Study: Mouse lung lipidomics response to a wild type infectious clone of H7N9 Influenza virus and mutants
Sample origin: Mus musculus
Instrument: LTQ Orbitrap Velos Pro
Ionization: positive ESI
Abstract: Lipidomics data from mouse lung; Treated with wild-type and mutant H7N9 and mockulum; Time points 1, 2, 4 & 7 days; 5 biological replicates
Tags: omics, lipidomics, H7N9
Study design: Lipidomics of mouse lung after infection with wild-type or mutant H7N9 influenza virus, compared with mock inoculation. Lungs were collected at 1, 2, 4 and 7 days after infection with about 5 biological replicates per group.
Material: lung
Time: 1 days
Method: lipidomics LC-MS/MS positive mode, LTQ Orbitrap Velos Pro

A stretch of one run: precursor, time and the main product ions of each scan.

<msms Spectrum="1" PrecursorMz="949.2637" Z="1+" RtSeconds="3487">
<mz_array>481.454 484.321 552.630 581.614 606.529 611.368 640.587 652.285 664.006 685.621 708.367 710.719 727.785 752.699 767.633 783.940 827.013 843.634 885.934 889.819 905.352 905.981 913.239 914.139 919.403 930.693 932.021 933.016</mz_array>
<intensity_array>0.10 0.10 0.10 0.09 0.15 0.10 0.13 0.12 0.17 0.13 0.14 0.09 0.10 0.11 0.15 0.23 0.13 0.15 0.15 0.36 0.15 0.09 0.11 0.21 0.16 0.32 1.00 0.15</intensity_array>
</msms>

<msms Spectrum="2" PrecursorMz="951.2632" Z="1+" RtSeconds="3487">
<mz_array>195.006 500.079 514.529 563.443 578.389 592.566 602.498 614.632 639.789 668.448 671.697 680.616 695.777 719.812 732.517 756.594 787.893 804.656 818.799 819.681 846.209 878.045 904.855 908.872 915.882 932.939 933.964 947.195</mz_array>
<intensity_array>0.35 0.27 0.22 0.59 0.24 0.41 0.38 0.24 0.39 0.36 0.36 0.31 0.20 0.68 0.20 0.32 0.20 0.40 0.40 0.48 0.51 0.36 0.18 0.22 0.27 1.00 0.95 0.22</intensity_array>
</msms>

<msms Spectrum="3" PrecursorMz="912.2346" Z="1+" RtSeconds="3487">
<mz_array>149.045 184.073 223.062 224.065 225.053 226.043 227.040 266.997 281.052 282.051 283.049 285.010 286.009 287.006 299.061 300.064 301.058 341.016 342.018 343.014 355.070 356.070 357.068 358.068 359.036 360.030 361.026 362.027</mz_array>
<intensity_array>0.14 0.18 0.23 0.11 0.15 0.08 0.09 0.11 0.18 0.13 0.20 0.35 0.33 0.42 0.28 0.17 0.24 0.16 0.12 0.25 0.71 0.61 1.00 0.28 0.28 0.21 0.38 0.11</intensity_array>
</msms>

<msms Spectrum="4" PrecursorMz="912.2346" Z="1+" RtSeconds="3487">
<mz_array>266.905 268.973 281.030 282.013 283.039 341.017 343.047 355.035 356.070 357.020 358.013 371.079 372.182 373.046 374.112 429.149 430.161 431.107 432.158 433.170 445.174 446.104 447.094 448.086 449.124 521.115 522.194 523.149</mz_array>
<intensity_array>0.28 0.27 0.40 0.30 0.40 0.40 0.49 0.45 0.52 0.77 0.23 0.52 0.51 1.00 0.31 0.36 0.28 0.85 0.32 0.28 0.55 0.48 0.85 0.48 0.48 0.44 0.26 0.39</intensity_array>
</msms>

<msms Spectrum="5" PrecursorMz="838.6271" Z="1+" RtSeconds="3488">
<mz_array>183.958 184.908 653.601 778.603</mz_array>
<intensity_array>1.00 0.11 0.37 0.10</intensity_array>
</msms>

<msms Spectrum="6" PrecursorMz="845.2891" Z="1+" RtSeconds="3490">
<mz_array>184.094 185.107 304.377 533.385 562.083 589.501 660.571 661.750 662.685 697.629 703.655 704.679 705.322 727.906 747.685 782.758 785.558 786.639 801.643 802.659 827.599</mz_array>
<intensity_array>0.10 0.05 0.04 0.04 0.05 0.05 0.29 0.06 0.07 0.05 0.16 0.12 0.05 0.05 0.04 0.07 1.00 0.54 0.22 0.16 0.32</intensity_array>
</msms>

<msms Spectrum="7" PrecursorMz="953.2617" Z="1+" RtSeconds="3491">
<mz_array>316.073 337.308 340.985 342.188 369.397 375.295 492.691 493.375 506.617 525.508 622.681 628.596 631.361 639.493 640.674 649.651 657.615 684.562 719.584 723.542 765.519 827.673 865.939 873.690 890.706 895.927 935.144 935.896</mz_array>
<intensity_array>0.60 0.76 0.59 0.48 0.39 0.38 0.50 0.36 0.80 0.48 0.56 0.83 0.58 0.45 0.77 0.95 0.51 0.64 0.36 0.45 0.38 0.52 0.42 0.48 0.46 0.78 1.00 0.73</intensity_array>
</msms>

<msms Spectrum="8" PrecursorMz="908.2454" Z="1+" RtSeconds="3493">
<mz_array>149.045 223.064 225.043 266.998 281.052 285.010 299.062 305.981 341.019 355.070 359.029 429.091 605.530</mz_array>
<intensity_array>0.14 0.18 0.11 0.08 0.23 0.40 0.33 0.06 0.25 1.00 0.40 0.12 0.06</intensity_array>
</msms>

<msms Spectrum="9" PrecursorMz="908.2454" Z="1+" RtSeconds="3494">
<mz_array>207.075 223.095 251.024 265.082 267.075 281.118 282.063 297.115 299.086 325.054 341.077 342.036 355.142 356.092 371.145 372.075 415.095 429.118 430.106 445.134 446.106 447.084 503.120 519.158 520.204 521.113</mz_array>
<intensity_array>0.05 0.08 0.06 0.04 0.25 0.52 0.06 0.07 0.06 0.05 0.51 0.07 0.76 0.10 0.95 0.12 0.04 0.62 0.10 1.00 0.15 0.05 0.16 0.29 0.06 0.08</intensity_array>
</msms>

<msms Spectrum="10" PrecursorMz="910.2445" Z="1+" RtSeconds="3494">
<mz_array>223.053 267.015 268.002 269.007 281.067 282.049 283.037 299.043 341.065 342.045 343.021 355.112 356.086 357.099 371.121 372.103 373.085 429.121 430.127 431.091 445.135 446.147 447.126 503.086 505.134 519.152 520.160 521.140</mz_array>
<intensity_array>0.11 0.31 0.12 0.12 0.61 0.26 0.27 0.10 0.53 0.28 0.32 0.74 0.38 0.49 1.00 0.52 0.58 0.52 0.35 0.51 0.85 0.55 0.87 0.11 0.17 0.21 0.17 0.38</intensity_array>
</msms>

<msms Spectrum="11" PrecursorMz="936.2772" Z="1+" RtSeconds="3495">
<mz_array>206.928 222.991 250.922 264.999 266.967 280.983 283.060 311.263 325.045 340.960 355.040 371.072 429.058 445.033 465.370 491.158 503.245 518.616 519.247 521.154 639.609 640.566 645.577 817.389 876.633 877.581 917.760 918.587</mz_array>
<intensity_array>0.05 0.07 0.09 0.06 0.19 0.49 0.09 0.08 0.07 0.47 0.59 0.82 0.44 1.00 0.06 0.07 0.10 0.07 0.18 0.09 0.17 0.07 0.07 0.05 0.12 0.17 0.17 0.32</intensity_array>
</msms>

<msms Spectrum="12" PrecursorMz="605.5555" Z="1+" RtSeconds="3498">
<mz_array>135.073 137.034 149.093 151.096 163.099 165.167 247.243 249.194 265.253 267.253 293.345 321.274 323.310 531.581 549.529 587.573</mz_array>
<intensity_array>0.08 0.06 0.06 0.06 0.05 0.05 0.20 0.07 1.00 0.38 0.04 0.17 0.04 0.17 0.07 0.08</intensity_array>
</msms>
